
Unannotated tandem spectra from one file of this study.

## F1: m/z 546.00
-----
189.000 4
147.000 12
133.000 3
119.000 6
117.000 3
105.000 21
104.000 6
103.000 3
92.000 6
91.000 100
78.000 2
77.000 2
73.000 3
71.000 3
57.000 2
55.000 2
49.000 11
43.000 6
41.000 11
-----

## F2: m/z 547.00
-----
161.000 44
133.000 21
121.000 13
120.000 12
119.000 53
109.000 12
107.000 14
105.000 67
95.000 26
93.000 38
92.000 19
91.000 100
81.000 67
79.000 44
77.000 39
69.000 27
67.000 26
65.000 20
55.000 38
53.000 25
43.000 67
41.000 91
-----

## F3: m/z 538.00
-----
216.000 88
201.000 37
188.000 20
173.000 100
145.000 59
89.000 54
74.000 23
73.000 20
72.000 30
71.000 22
69.000 26
63.000 33
62.000 25
59.000 91
58.000 42
57.000 45
55.000 45
51.000 46
50.000 21
44.000 34
43.000 43
41.000 52
-----

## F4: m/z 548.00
-----
136.000 12
134.000 16
121.000 30
119.000 30
105.000 24
93.000 53
92.000 24
91.000 100
84.000 50
83.000 28
79.000 45
78.000 12
77.000 50
67.000 27
65.000 28
63.000 14
56.000 18
55.000 21
53.000 29
51.000 26
43.000 21
41.000 48
-----

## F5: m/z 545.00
-----
204.000 8
161.000 30
160.000 8
159.000 36
131.000 15
129.000 13
128.000 13
121.000 16
120.000 17
119.000 100
117.000 15
115.000 19
105.000 90
93.000 19
92.000 20
91.000 48
79.000 12
77.000 28
65.000 13
55.000 17
44.000 10
41.000 22
-----

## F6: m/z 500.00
-----
79.000 19
78.000 6
77.000 100
76.000 2
74.000 2
63.000 3
62.000 7
60.000 8
58.000 8
53.000 3
52.000 5
49.000 5
47.000 4
45.000 34
-----

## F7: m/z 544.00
-----
246.000 3
135.000 3
133.000 3
131.000 2
117.000 7
115.000 2
111.000 2
107.000 2
106.000 12
105.000 100
103.000 5
97.000 7
91.000 8
89.000 2
83.000 3
80.000 3
79.000 3
55.000 3
44.000 5
-----

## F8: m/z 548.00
-----
148.000 13
105.000 6
104.000 87
77.000 10
76.000 100
75.000 14
74.000 28
73.000 8
61.000 3
53.000 2
52.000 5
51.000 4
50.000 71
49.000 11
45.000 3
-----

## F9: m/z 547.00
-----
358.000 21
357.000 100
314.000 24
296.000 17
207.000 23
197.000 37
182.000 51
135.000 20
133.000 18
132.000 30
117.000 23
98.000 17
96.000 24
95.000 16
92.000 18
89.000 36
83.000 77
77.000 20
73.000 21
69.000 16
63.000 27
51.000 16
-----

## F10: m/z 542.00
-----
429.000 4
343.000 5
342.000 6
341.000 17
325.000 5
150.000 4
147.000 9
135.000 8
107.000 4
91.000 6
83.000 8
82.000 73
79.000 7
74.000 9
73.000 100
67.000 6
60.000 7
54.000 24
53.000 7
51.000 5
45.000 12
41.000 10
-----

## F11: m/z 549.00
-----
207.000 24
190.000 15
189.000 18
145.000 22
131.000 17
111.000 11
103.000 12
97.000 27
96.000 25
91.000 14
85.000 100
83.000 26
81.000 20
77.000 15
75.000 32
73.000 57
69.000 27
67.000 25
57.000 46
56.000 18
55.000 25
41.000 48
-----

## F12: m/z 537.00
-----
232.000 7
190.000 12
189.000 100
161.000 6
159.000 7
133.000 5
132.000 5
131.000 58
118.000 4
115.000 8
103.000 14
91.000 7
90.000 8
89.000 11
77.000 20
75.000 4
65.000 6
64.000 5
63.000 14
51.000 11
50.000 4
41.000 7
-----

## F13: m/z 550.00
-----
111.000 14
109.000 15
98.000 100
97.000 16
96.000 17
95.000 18
84.000 16
83.000 19
82.000 16
81.000 33
80.000 12
79.000 20
70.000 11
69.000 17
68.000 28
67.000 55
55.000 78
54.000 46
53.000 13
43.000 36
42.000 18
41.000 98
-----

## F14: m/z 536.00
-----
207.000 16
206.000 76
179.000 12
178.000 100
163.000 73
149.000 16
135.000 68
120.000 17
107.000 14
92.000 24
91.000 11
89.000 16
77.000 17
76.000 18
69.000 39
66.000 20
64.000 10
63.000 36
62.000 17
59.000 13
51.000 18
42.000 12
-----

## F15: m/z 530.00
-----
122.000 24
121.000 14
119.000 14
109.000 12
107.000 13
105.000 12
95.000 20
94.000 100
93.000 47
92.000 11
91.000 36
82.000 14
81.000 14
79.000 43
77.000 21
71.000 10
69.000 23
67.000 47
65.000 9
53.000 13
43.000 73
41.000 78
-----

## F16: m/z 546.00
-----
136.000 12
121.000 14
119.000 20
111.000 25
93.000 75
92.000 15
91.000 51
86.000 15
79.000 22
77.000 41
71.000 100
69.000 14
68.000 12
67.000 25
65.000 16
57.000 15
55.000 29
53.000 16
51.000 14
45.000 23
43.000 77
41.000 69
-----

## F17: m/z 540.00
-----
209.000 3
195.000 3
194.000 2
193.000 3
98.000 100
97.000 5
70.000 18
69.000 27
68.000 4
52.000 3
51.000 3
50.000 8
-----

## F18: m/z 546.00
-----
134.000 20
119.000 37
109.000 26
105.000 20
95.000 13
94.000 25
93.000 24
92.000 24
91.000 100
81.000 18
79.000 57
78.000 14
77.000 48
69.000 15
67.000 22
65.000 26
63.000 12
55.000 18
53.000 20
51.000 25
43.000 61
41.000 47
-----

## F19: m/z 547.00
-----
134.000 30
119.000 46
109.000 29
105.000 22
95.000 15
92.000 30
91.000 100
84.000 59
83.000 31
81.000 18
79.000 44
78.000 14
77.000 53
69.000 22
67.000 27
65.000 32
56.000 28
55.000 50
53.000 34
51.000 33
41.000 53
40.000 15
-----

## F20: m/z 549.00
-----
134.000 19
119.000 37
117.000 12
106.000 6
105.000 19
103.000 6
93.000 16
92.000 29
91.000 100
82.000 7
81.000 7
79.000 15
78.000 8
77.000 31
65.000 16
63.000 12
53.000 13
52.000 5
51.000 17
44.000 8
42.000 12
41.000 69
-----

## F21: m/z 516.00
-----
267.000 15
265.000 14
209.000 14
207.000 30
193.000 31
191.000 22
149.000 100
147.000 29
115.000 17
104.000 18
97.000 18
95.000 22
84.000 20
74.000 22
73.000 13
71.000 24
70.000 25
69.000 34
57.000 47
55.000 15
43.000 31
41.000 45
-----

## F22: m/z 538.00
-----
283.000 16
281.000 18
221.000 15
208.000 18
207.000 46
191.000 16
149.000 100
147.000 31
133.000 42
125.000 22
97.000 21
96.000 41
85.000 36
82.000 20
81.000 18
74.000 39
73.000 71
71.000 39
70.000 26
57.000 57
55.000 52
41.000 75
-----

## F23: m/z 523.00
-----
209.000 14
207.000 32
193.000 12
192.000 15
191.000 19
163.000 15
150.000 12
149.000 100
147.000 18
135.000 16
133.000 25
119.000 14
105.000 21
96.000 14
93.000 17
83.000 22
82.000 16
73.000 32
70.000 16
69.000 11
57.000 23
56.000 14
-----

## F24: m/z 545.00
-----
207.000 57
191.000 18
177.000 22
149.000 100
147.000 16
133.000 23
123.000 16
111.000 26
103.000 18
98.000 19
97.000 41
96.000 25
95.000 21
85.000 38
83.000 45
81.000 17
71.000 52
69.000 43
57.000 67
56.000 32
55.000 46
41.000 81
-----

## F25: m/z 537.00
-----
341.000 13
281.000 14
267.000 14
221.000 10
209.000 21
207.000 29
197.000 11
179.000 9
177.000 9
150.000 9
149.000 100
148.000 17
145.000 9
133.000 30
125.000 10
119.000 14
111.000 10
105.000 26
83.000 22
76.000 12
73.000 44
66.000 11
-----

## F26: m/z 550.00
-----
133.000 15
123.000 14
122.000 100
121.000 20
120.000 15
119.000 28
108.000 21
107.000 39
105.000 48
95.000 25
94.000 16
93.000 41
91.000 63
81.000 23
79.000 47
77.000 40
67.000 27
65.000 19
55.000 32
53.000 25
51.000 14
41.000 66
-----

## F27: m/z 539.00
-----
99.000 5
98.000 100
83.000 3
74.000 19
70.000 34
69.000 40
68.000 4
59.000 5
55.000 65
53.000 4
52.000 4
44.000 2
43.000 41
42.000 56
41.000 14
40.000 11
-----

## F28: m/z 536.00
-----
136.000 6
110.000 6
109.000 9
106.000 19
105.000 21
103.000 6
95.000 4
94.000 98
93.000 100
92.000 9
91.000 80
80.000 9
79.000 44
78.000 11
77.000 59
66.000 55
65.000 42
53.000 20
52.000 5
51.000 28
50.000 14
41.000 19
-----

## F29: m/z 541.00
-----
138.000 8
125.000 11
124.000 100
123.000 39
111.000 21
110.000 8
97.000 11
96.000 78
95.000 27
91.000 7
79.000 9
77.000 18
68.000 99
67.000 36
65.000 10
55.000 13
54.000 7
53.000 27
45.000 9
43.000 83
42.000 12
40.000 10
-----

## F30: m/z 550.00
-----
134.000 19
119.000 40
117.000 9
109.000 8
95.000 16
93.000 24
92.000 82
91.000 100
89.000 7
81.000 33
79.000 42
78.000 6
77.000 33
67.000 6
65.000 27
63.000 11
55.000 17
53.000 19
51.000 20
50.000 9
43.000 10
41.000 28
-----
